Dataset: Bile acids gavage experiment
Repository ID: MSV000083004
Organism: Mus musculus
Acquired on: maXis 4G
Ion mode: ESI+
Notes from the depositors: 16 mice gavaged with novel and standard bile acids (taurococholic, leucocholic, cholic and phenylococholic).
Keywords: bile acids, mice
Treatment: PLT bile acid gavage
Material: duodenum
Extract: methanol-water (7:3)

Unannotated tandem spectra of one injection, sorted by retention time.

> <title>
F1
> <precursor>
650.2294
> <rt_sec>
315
115.0848	4
120.0859	6
132.1043	5
140.0675	5
148.0136	4
175.1255	6
231.0993	5
260.1013	5
303.1449	4
305.1094	4
321.1273	5
352.1599	7
353.2336	4
422.1469	4
459.7539	4
486.6595	6
491.6913	5
517.1976	4
518.1935	4
520.2222	5
552.2093	5
554.1746	14
554.2458	100
555.2542	39
556.2528	17
572.2520	7
580.2608	4
648.2531	4
//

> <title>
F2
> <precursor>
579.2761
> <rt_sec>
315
157.1343	2
359.2657	2
382.3205	2
402.2578	2
464.2682	2
502.2263	7
504.2210	2
512.8866	2
516.1237	2
520.2319	4
522.2262	3
524.2739	3
538.1558	2
538.1899	2
538.2460	100
539.2565	26
540.2453	10
541.2772	2
542.2862	2
554.2065	2
555.2518	2
556.2584	27
557.2219	2
557.2648	7
558.2587	2
559.2777	2
577.2698	4
577.3489	3
//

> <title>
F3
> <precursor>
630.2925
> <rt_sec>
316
86.1007	4
110.0782	2
155.0939	2
159.0932	3
165.0730	3
173.1333	3
175.9791	3
183.0760	3
211.1436	2
235.1010	2
243.1757	3
382.1779	3
388.7216	2
435.3006	3
462.2663	3
483.0483	2
492.1445	3
538.1912	8
538.2476	100
539.1941	2
539.2515	19
540.2650	10
555.2604	2
556.2051	2
556.2592	17
557.2455	5
//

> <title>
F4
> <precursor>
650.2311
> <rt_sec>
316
110.0763	5
143.0894	5
176.0770	5
184.1159	4
199.0709	5
200.1044	5
201.1611	5
243.1368	6
325.2326	5
353.1750	5
371.0180	6
466.1660	4
473.3100	8
490.7651	4
518.2214	5
530.7685	5
549.1650	5
552.2274	7
554.1750	9
554.2437	100
555.2457	33
556.2486	14
558.2614	5
560.2713	8
572.2385	16
576.2211	6
578.2294	10
644.7959	5
//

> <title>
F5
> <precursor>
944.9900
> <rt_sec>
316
120.0855	21
173.0841	14
229.0768	14
230.1158	15
235.1043	17
244.0885	30
257.1645	20
359.1539	14
371.2112	14
444.1957	15
462.2764	16
463.2362	14
464.2858	75
465.2870	17
466.2750	17
470.2164	20
502.3194	16
522.2750	21
523.2914	25
538.2696	23
539.2578	19
544.2617	72
545.2585	30
560.2505	17
847.5146	15
885.3143	15
943.1184	18
944.9916	100
//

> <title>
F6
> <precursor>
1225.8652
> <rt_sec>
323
355.2617	16
356.2651	4
373.2712	59
374.2743	14
375.2804	2
391.2819	7
392.2873	2
781.5610	4
782.5592	1
799.5707	14
800.5749	7
801.5807	2
817.5815	100
818.5844	50
819.5892	13
820.5841	2
//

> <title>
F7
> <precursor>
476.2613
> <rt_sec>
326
147.1145	4
159.1189	4
161.1365	3
174.1380	3
207.1380	3
233.2368	3
239.1746	3
247.1709	4
261.2186	3
273.1501	2
297.1819	2
319.2400	4
337.2448	3
342.0814	3
355.2614	100
356.2619	23
357.2691	4
373.2728	4
410.2519	3
410.7531	3
429.2349	4
432.2894	7
447.2396	16
448.2265	4
448.2604	4
465.1939	4
465.2531	46
466.2567	11
//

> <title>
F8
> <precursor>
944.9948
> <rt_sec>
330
86.0981	32
129.1073	33
136.0773	27
201.1226	31
209.1578	19
229.1599	20
245.1246	17
273.1209	18
319.2369	19
324.2545	23
327.1857	19
355.2542	21
387.1879	17
464.2874	17
481.2660	21
489.3475	19
517.3110	19
534.3254	35
536.2570	28
538.2771	100
539.2814	51
581.2712	17
673.8569	17
709.3566	17
760.9353	17
768.8417	19
834.5052	21
873.4902	17
//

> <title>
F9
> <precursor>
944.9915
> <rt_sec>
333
86.1060	20
130.0506	17
187.1104	17
213.1217	18
218.1179	33
313.1258	17
326.1876	16
377.2144	17
408.3609	17
463.2636	18
464.3221	16
479.2954	15
533.3149	17
538.2759	39
553.3257	15
554.2377	100
555.2653	16
669.6668	16
726.4209	18
771.8460	16
772.1725	21
816.7116	18
830.5967	16
904.1459	19
908.6398	16
944.9988	74
//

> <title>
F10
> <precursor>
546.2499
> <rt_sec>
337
129.0546	5
171.1176	6
173.0879	4
173.1413	5
188.1735	5
208.0116	5
313.2220	5
325.1284	5
354.1646	4
373.2628	4
389.1579	5
402.2022	4
444.2247	4
452.5513	4
457.3047	5
465.2575	5
483.7935	4
493.5174	4
526.2492	9
544.2689	28
544.3569	100
//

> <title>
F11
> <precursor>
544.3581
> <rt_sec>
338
147.9964	6
149.1342	8
155.0767	8
184.0760	9
184.1298	6
208.0666	6
222.0925	7
236.9585	6
279.2235	6
287.2326	6
296.0010	6
309.0756	6
412.2928	6
412.3329	9
413.2589	9
417.1635	6
424.4807	15
425.9194	7
429.1917	6
447.2384	7
450.4952	6
480.4743	7
487.1874	6
499.1909	6
504.2386	6
527.3546	7
538.2546	18
544.3610	100
//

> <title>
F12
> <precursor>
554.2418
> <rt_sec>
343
120.0816	8
121.1033	3
159.1109	2
161.1315	2
166.0876	8
185.1367	2
209.1324	7
215.1424	3
215.1824	2
227.1402	4
227.1784	3
248.1327	3
295.2065	3
319.2431	8
337.2538	11
338.2564	4
388.8932	4
413.2726	3
484.2413	3
485.2513	2
502.2560	3
502.3347	7
518.2223	6
536.2322	18
537.2352	5
538.2302	3
552.2327	3
554.2439	100
//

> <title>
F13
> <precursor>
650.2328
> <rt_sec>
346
86.0996	5
172.1052	4
179.0696	3
209.0993	4
219.1479	4
233.0796	3
234.1515	3
269.1567	3
320.0708	4
321.1579	4
374.8839	4
428.2333	4
449.2549	4
473.3294	7
483.7694	4
519.8165	4
536.2283	5
554.1663	4
554.2432	100
555.2524	18
556.2459	11
557.2567	5
558.2368	4
560.2587	4
572.2542	19
573.2532	3
574.2628	5
584.2775	4
//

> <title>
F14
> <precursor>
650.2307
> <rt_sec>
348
101.0788	3
104.0567	4
113.0614	4
147.1220	4
173.0921	3
177.1306	4
195.0881	5
203.1026	3
251.0966	3
299.1382	5
315.1020	3
355.2719	5
426.0588	4
427.2975	4
472.2966	4
473.3259	9
486.2254	4
554.2435	100
554.4381	5
555.2474	33
556.2515	12
557.2348	9
558.2368	6
560.2537	4
572.2570	9
573.2501	5
584.2964	4
622.6725	4
//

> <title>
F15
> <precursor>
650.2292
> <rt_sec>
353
133.1046	6
153.0606	6
181.1005	6
182.9573	8
184.0842	8
211.1420	6
213.1685	7
226.1168	6
238.1571	6
288.9299	6
304.8496	8
320.1387	6
383.9280	6
392.9829	8
420.9159	7
435.2089	6
441.0829	6
463.2715	6
473.3478	6
554.2425	100
555.2416	48
556.2430	26
557.2565	10
572.2668	12
573.2419	8
573.2710	9
574.2600	6
585.3112	8
//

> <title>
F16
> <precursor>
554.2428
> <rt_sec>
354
110.0766	3
133.1066	3
148.0074	5
173.1435	3
211.2102	3
217.0803	3
219.0904	3
220.9779	3
225.1658	4
231.1073	3
249.1553	3
300.9193	4
337.2472	3
345.1759	3
350.9767	3
377.2377	3
388.2183	4
413.2537	6
414.2537	5
500.2186	4
502.2659	4
536.2355	19
537.2399	5
546.5624	3
554.2434	100
//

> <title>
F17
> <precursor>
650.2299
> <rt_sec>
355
104.0575	7
104.1062	6
113.0771	7
120.0818	6
127.0866	5
172.0803	6
184.0747	10
185.0610	9
187.1371	6
199.1056	6
214.1521	7
245.1408	6
314.1418	6
436.8651	6
447.3622	6
469.5684	6
473.3128	6
487.5544	6
511.4148	7
529.2481	6
547.2477	10
554.1655	8
554.2455	100
555.2043	6
555.2448	35
556.2365	18
557.2319	12
572.2529	19
//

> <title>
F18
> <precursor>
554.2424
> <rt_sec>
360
104.1105	14
140.0696	13
148.0032	4
159.0848	4
181.0732	4
184.0723	8
185.0779	6
203.1056	4
216.9808	4
240.1322	3
254.9774	4
267.8973	3
273.0129	6
317.1830	4
396.2632	6
421.1639	4
427.1723	5
437.2068	5
445.1524	3
465.0069	4
497.1898	4
500.1962	3
502.2473	4
518.2140	5
521.2698	5
536.2287	10
537.2348	9
554.2447	100
//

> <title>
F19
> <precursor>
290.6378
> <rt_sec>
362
86.1007	10
91.0585	12
104.1105	25
105.0715	10
125.0032	44
128.9875	6
131.0075	6
136.9290	6
147.0008	7
149.0279	7
154.9433	7
167.0280	10
180.9558	8
181.0232	9
184.0487	7
184.0747	100
185.0757	7
190.9629	13
192.9630	9
198.9668	9
201.0412	7
203.0578	6
213.1259	6
216.9801	37
229.0762	10
240.0665	7
240.0987	21
241.1023	8
//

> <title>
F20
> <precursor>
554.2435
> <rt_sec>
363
95.0153	4
98.9857	5
104.1130	15
131.0022	4
133.9714	4
137.0626	5
140.0693	5
148.0092	9
151.1004	5
161.1215	5
213.0726	5
257.9404	5
327.0493	6
333.1447	5
337.2459	9
395.2683	6
398.0541	4
402.1980	4
448.2582	5
480.2727	5
480.5444	6
499.7048	5
502.2504	5
520.2610	8
522.0568	5
536.2328	10
537.2230	5
554.2426	100
//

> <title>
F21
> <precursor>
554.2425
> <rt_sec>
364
104.1091	13
115.0677	6
156.0810	5
184.0774	23
240.0934	4
240.9179	5
276.0546	4
338.1596	4
370.8777	4
395.2702	7
409.2734	4
447.1822	4
477.1856	4
480.1144	5
483.7027	5
520.2648	5
536.2090	11
554.2421	100
//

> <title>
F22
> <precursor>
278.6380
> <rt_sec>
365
86.1013	7
93.0756	5
104.1111	38
107.0902	4
112.9939	15
125.0010	15
131.0055	14
136.9333	5
149.0122	16
154.9455	8
162.9481	9
163.0200	5
166.0617	6
172.9571	12
180.9545	7
181.0323	6
184.0753	100
190.9642	22
198.9641	8
210.9623	8
213.1255	5
216.9784	27
228.9782	22
231.1299	5
240.0985	17
244.0248	5
246.9883	4
254.9958	5
//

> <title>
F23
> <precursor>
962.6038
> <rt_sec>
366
104.1107	12
105.1173	1
184.0731	1
445.2873	2
481.2250	7
482.2284	2
518.3180	2
538.2746	2
540.3032	100
541.3091	26
542.3242	7
543.3211	2
812.9140	1
//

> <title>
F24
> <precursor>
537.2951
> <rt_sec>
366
86.1019	2
104.1107	47
146.9825	10
148.0083	3
184.0751	8
240.0998	3
291.1407	1
320.2439	2
335.2610	4
337.2551	2
365.2046	2
369.2751	2
395.2567	6
413.2613	3
441.3289	2
445.2893	23
447.2172	2
475.2400	2
481.1654	2
481.2310	100
482.2324	6
484.2472	3
490.7900	2
500.2599	2
500.3115	4
502.2511	4
503.2530	2
520.2618	4
//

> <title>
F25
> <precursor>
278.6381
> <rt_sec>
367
86.1019	6
104.1113	33
109.1043	5
112.9978	10
125.0051	17
133.1022	7
135.1181	8
136.9339	9
145.1010	6
149.0088	7
159.1150	6
162.9489	5
163.0153	5
166.0615	5
169.9314	5
172.9532	7
181.0300	5
184.0743	100
185.0735	5
190.9637	16
192.9595	14
198.9683	11
203.9355	10
210.9702	6
213.9199	9
216.9797	25
228.9778	10
240.0950	12
//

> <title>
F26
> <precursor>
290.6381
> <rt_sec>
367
91.0585	11
104.1098	18
105.0739	9
112.9971	10
131.0070	23
136.9306	15
149.0155	7
165.0064	6
167.0236	7
172.9541	8
184.0746	100
190.9650	9
192.9575	6
198.9644	12
208.9457	6
210.9663	14
213.1291	7
216.9758	28
228.9787	27
234.9875	7
235.0321	6
236.9783	11
240.0285	10
241.0690	7
246.9943	17
258.0376	7
261.0794	7
270.9877	6
//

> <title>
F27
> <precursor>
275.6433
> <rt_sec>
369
93.0747	10
95.0885	10
104.1121	36
109.1060	9
112.9959	9
121.1055	10
125.0023	16
131.0091	11
149.0144	10
162.9502	12
163.0224	12
167.0204	11
182.0269	9
184.0756	100
190.9632	10
201.9270	15
213.9234	10
213.9469	11
214.9346	17
216.9807	19
228.9776	19
232.9485	18
237.9946	20
240.0992	14
256.0015	30
260.0018	9
272.9839	30
274.0173	10
//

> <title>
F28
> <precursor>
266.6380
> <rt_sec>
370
86.1013	8
104.1112	36
105.1128	5
112.9940	18
118.9241	6
125.0037	18
131.0032	11
136.9319	14
149.0147	20
150.0396	5
154.9438	5
162.9501	12
163.0166	8
167.0246	5
172.9537	20
180.9601	9
181.0260	6
184.0747	100
185.0782	7
190.9627	40
192.9614	9
198.9691	18
210.9657	8
216.9781	52
228.9795	26
234.9875	4
246.9883	6
258.0410	7
//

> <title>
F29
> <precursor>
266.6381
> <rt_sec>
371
86.1006	5
91.0600	3
93.0753	3
104.1112	44
105.1149	5
112.9966	10
118.9223	3
125.0033	14
131.0038	19
136.1241	3
136.9344	10
149.0126	10
162.9478	9
163.0187	3
167.0222	7
172.9532	6
180.9569	5
184.0748	100
185.0772	6
190.9617	25
192.9584	8
198.9683	12
210.9675	4
216.9798	30
228.9769	20
244.0253	9
246.9852	7
258.0412	4
//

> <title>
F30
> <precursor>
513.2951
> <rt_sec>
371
86.1030	3
104.1109	41
105.1138	1
126.0212	2
146.9830	4
184.0746	3
240.0978	2
258.1113	1
311.2568	5
337.2566	1
415.2827	2
416.2824	1
417.2398	1
457.2300	100
458.2343	7
462.2644	3
473.1990	2
476.2427	1
476.3139	4
477.3288	1
494.3235	2
513.2947	2
//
